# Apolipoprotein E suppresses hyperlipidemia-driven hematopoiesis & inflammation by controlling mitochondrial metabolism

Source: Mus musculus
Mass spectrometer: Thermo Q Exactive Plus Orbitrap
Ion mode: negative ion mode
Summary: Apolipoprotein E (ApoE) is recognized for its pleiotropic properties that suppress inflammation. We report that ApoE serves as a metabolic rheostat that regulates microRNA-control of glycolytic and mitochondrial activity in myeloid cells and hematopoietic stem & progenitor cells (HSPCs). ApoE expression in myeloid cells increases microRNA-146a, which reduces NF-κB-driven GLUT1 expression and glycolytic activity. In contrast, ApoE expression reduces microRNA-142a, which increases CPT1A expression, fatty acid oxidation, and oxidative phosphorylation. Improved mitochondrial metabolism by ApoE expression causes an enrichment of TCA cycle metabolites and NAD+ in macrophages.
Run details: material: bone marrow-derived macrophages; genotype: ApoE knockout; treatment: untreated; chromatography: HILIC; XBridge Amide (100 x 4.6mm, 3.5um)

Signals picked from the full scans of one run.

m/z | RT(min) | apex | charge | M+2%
280.0075 | 15.03 | 2.9e4 | - | -
159.1140 | 15.06 | 5.0e4 | - | -
318.8584 | 15.06 | 3.7e4 | - | -
156.9857 | 15.06 | 3.6e4 | - | -
114.9207 | 15.06 | 3.5e4 | - | -
155.0553 | 15.06 | 3.0e4 | - | -
319.0639 | 15.06 | 3.0e4 | - | -
158.9254 | 15.08 | 1.0e5 | - | -
446.1907 | 15.08 | 2.8e4 | - | -
227.1014 | 15.11 | 1.8e5 | 1 | -
203.0567 | 15.11 | 5.0e4 | - | -
155.2026 | 15.17 | 3.6e4 | - | -
119.1702 | 15.17 | 3.4e4 | - | -
535.0844 | 15.26 | 8.5e4 | 2 | -
386.0955 | 15.28 | 2.8e5 | 2 | -
240.9771 | 15.28 | 8.6e4 | - | -
387.0940 | 15.28 | 5.0e4 | - | -
251.9619 | 15.28 | 3.8e4 | - | -
482.9616 | 15.31 | 2.3e5 | - | -
141.0117 | 15.31 | 1.5e5 | - | -
402.9955 | 15.31 | 1.5e5 | - | -
141.0115 | 15.31 | 1.4e5 | - | -
252.9990 | 15.31 | 9.4e4 | - | -
302.0547 | 15.31 | 5.8e4 | - | -
281.9723 | 15.31 | 5.0e4 | - | -
333.0832 | 15.31 | 5.0e4 | - | -
210.9396 | 15.31 | 4.6e4 | - | -
504.9435 | 15.31 | 4.2e4 | - | -
253.2175 | 15.43 | 3.1e4 | - | -
122.0247 | 15.46 | 6.5e4 | - | -
114.9206 | 15.46 | 3.3e4 | - | -
208.9448 | 15.46 | 2.7e4 | - | -
307.1514 | 15.49 | 8.0e4 | - | -
118.9993 | 15.49 | 3.8e4 | - | -
176.9981 | 15.49 | 2.9e4 | - | -
309.1021 | 15.52 | 3.1e4 | - | -
125.9002 | 15.55 | 8.8e4 | - | -
69.0095 | 15.61 | 6.3e5 | - | -
192.9115 | 15.61 | 2.8e4 | - | -
115.0594 | 15.64 | 2.8e4 | - | -
257.9606 | 15.64 | 2.7e4 | - | -
125.9001 | 15.67 | 8.0e4 | - | -
114.9206 | 15.67 | 3.4e4 | - | -
155.0549 | 15.67 | 3.4e4 | - | -
320.9970 | 15.69 | 2.7e4 | - | -
481.9777 | 15.75 | 5.3e4 | - | -
130.0414 | 15.75 | 2.7e4 | - | -
125.9001 | 15.78 | 8.4e4 | - | -
154.9931 | 15.78 | 3.6e4 | - | -
155.0537 | 15.78 | 3.5e4 | - | -
116.9286 | 15.81 | 6.0e5 | - | -
140.9570 | 15.81 | 3.1e4 | - | -
89.0275 | 15.84 | 3.4e4 | - | -
208.9449 | 15.84 | 2.9e4 | - | -
334.9950 | 15.90 | 3.5e4 | - | -
210.9394 | 15.93 | 4.2e4 | - | -
141.0115 | 15.96 | 1.4e5 | - | -
125.9002 | 15.96 | 9.9e4 | - | -
208.9242 | 15.96 | 2.8e4 | - | -
122.0248 | 15.99 | 6.5e4 | - | -
521.9834 | 16.08 | 6.0e4 | - | -
61.0203 | 16.08 | 5.1e4 | - | -
338.9893 | 16.10 | 4.7e4 | - | -
442.0175 | 16.10 | 2.9e4 | - | -
141.0263 | 16.13 | 3.3e4 | - | -
122.0247 | 16.16 | 6.8e4 | - | -
154.9953 | 16.19 | 8.8e4 | - | -
114.9205 | 16.19 | 3.5e4 | - | -
141.0794 | 16.19 | 3.0e4 | - | -
598.1840 | 16.19 | 2.9e4 | - | -
315.0675 | 16.22 | 3.0e4 | - | -
141.0631 | 16.25 | 5.8e4 | - | -
60.0196 | 16.25 | 5.3e4 | - | -
278.0102 | 16.25 | 3.2e4 | - | -
122.0248 | 16.31 | 7.6e4 | - | -
141.3632 | 16.31 | 2.9e4 | - | -
114.9207 | 16.34 | 3.1e4 | - | -
116.9287 | 16.37 | 6.0e5 | - | -
140.9720 | 16.43 | 5.8e4 | - | -
76.9703 | 16.43 | 5.8e4 | - | -
140.6716 | 16.43 | 3.4e4 | - | -
143.9916 | 16.43 | 3.2e4 | - | -
69.0095 | 16.49 | 5.6e5 | - | -
125.9002 | 16.52 | 9.5e4 | - | -
544.6798 | 16.52 | 4.1e4 | - | -
208.9244 | 16.52 | 2.8e4 | - | -
141.0120 | 16.58 | 1.4e5 | - | -
154.9958 | 16.58 | 8.2e4 | - | -
114.9205 | 16.58 | 4.0e4 | - | -
210.9394 | 16.61 | 5.0e4 | - | -
181.0424 | 16.61 | 3.2e4 | - | -
125.9002 | 16.66 | 8.4e4 | - | -
323.1462 | 16.66 | 4.2e4 | - | -
191.1079 | 16.66 | 2.7e4 | - | -
154.9953 | 16.75 | 8.9e4 | - | -
60.0198 | 16.78 | 4.6e4 | - | -
119.1701 | 16.81 | 2.6e4 | - | -
198.9086 | 16.84 | 8.1e4 | - | -
141.0118 | 16.87 | 1.3e5 | - | -
141.0118 | 16.87 | 1.2e5 | - | -
125.9002 | 16.87 | 9.2e4 | - | -
119.0314 | 16.87 | 6.0e4 | - | -
140.9732 | 16.93 | 3.4e4 | - | -
116.9286 | 16.96 | 6.1e5 | - | -
134.8948 | 16.99 | 5.8e5 | - | -
60.0198 | 16.99 | 5.8e4 | - | -
114.9207 | 16.99 | 2.9e4 | - | -
121.9441 | 17.08 | 3.6e4 | - | -
159.9924 | 17.08 | 2.8e4 | - | -
165.0670 | 17.11 | 2.7e4 | - | -
141.0361 | 17.14 | 2.8e4 | - | -
136.0487 | 17.16 | 2.6e4 | - | -
140.9725 | 17.22 | 4.6e4 | - | -
154.9955 | 17.25 | 9.2e4 | - | -
94.9807 | 17.28 | 6.8e5 | - | -
122.0248 | 17.28 | 6.5e4 | - | -
208.9238 | 17.28 | 3.0e4 | - | -
116.9286 | 17.43 | 5.8e5 | - | -
125.9002 | 17.43 | 7.5e4 | - | -
151.0514 | 17.46 | 2.9e4 | - | -
116.9286 | 17.58 | 6.1e5 | - | -
122.0247 | 17.58 | 6.0e4 | - | -
156.9857 | 17.58 | 3.1e4 | - | -
125.9003 | 17.61 | 9.1e4 | - | -
76.9702 | 17.61 | 6.0e4 | - | -
122.0247 | 17.69 | 5.6e4 | - | -
309.1015 | 17.69 | 2.8e4 | - | -
141.0116 | 17.72 | 9.8e4 | - | -
141.0635 | 17.72 | 3.7e4 | - | -
178.8433 | 17.72 | 3.5e4 | - | -
60.0199 | 17.75 | 4.8e4 | - | -
125.9001 | 17.81 | 8.8e4 | - | -
122.0247 | 17.84 | 8.2e4 | - | -
208.9446 | 17.84 | 3.4e4 | - | -
116.9286 | 17.87 | 6.7e5 | - | -
60.0182 | 17.87 | 7.3e4 | - | -
156.9857 | 17.98 | 3.3e4 | - | -
94.9807 | 18.04 | 7.8e5 | - | -
238.8917 | 18.04 | 2.7e4 | - | -
125.9002 | 18.13 | 9.2e4 | - | -
94.9807 | 18.19 | 8.7e5 | - | -
210.9387 | 18.19 | 5.2e4 | - | -
141.0355 | 18.19 | 2.8e4 | - | -
60.0199 | 18.27 | 4.9e4 | - | -
61.0203 | 18.27 | 4.6e4 | - | -
171.0276 | 18.30 | 2.8e4 | - | -
156.9857 | 18.33 | 3.5e4 | - | -
76.9702 | 18.36 | 5.1e4 | - | -
116.9286 | 18.42 | 6.2e5 | - | -
141.0117 | 18.45 | 9.9e4 | - | -
210.9387 | 18.45 | 5.4e4 | - | -
76.9703 | 18.48 | 5.4e4 | - | -
97.9731 | 18.51 | 2.8e4 | - | -
94.9807 | 18.68 | 1.0e6 | - | -
116.9286 | 18.68 | 5.9e5 | - | -
208.9447 | 18.68 | 4.4e4 | - | -
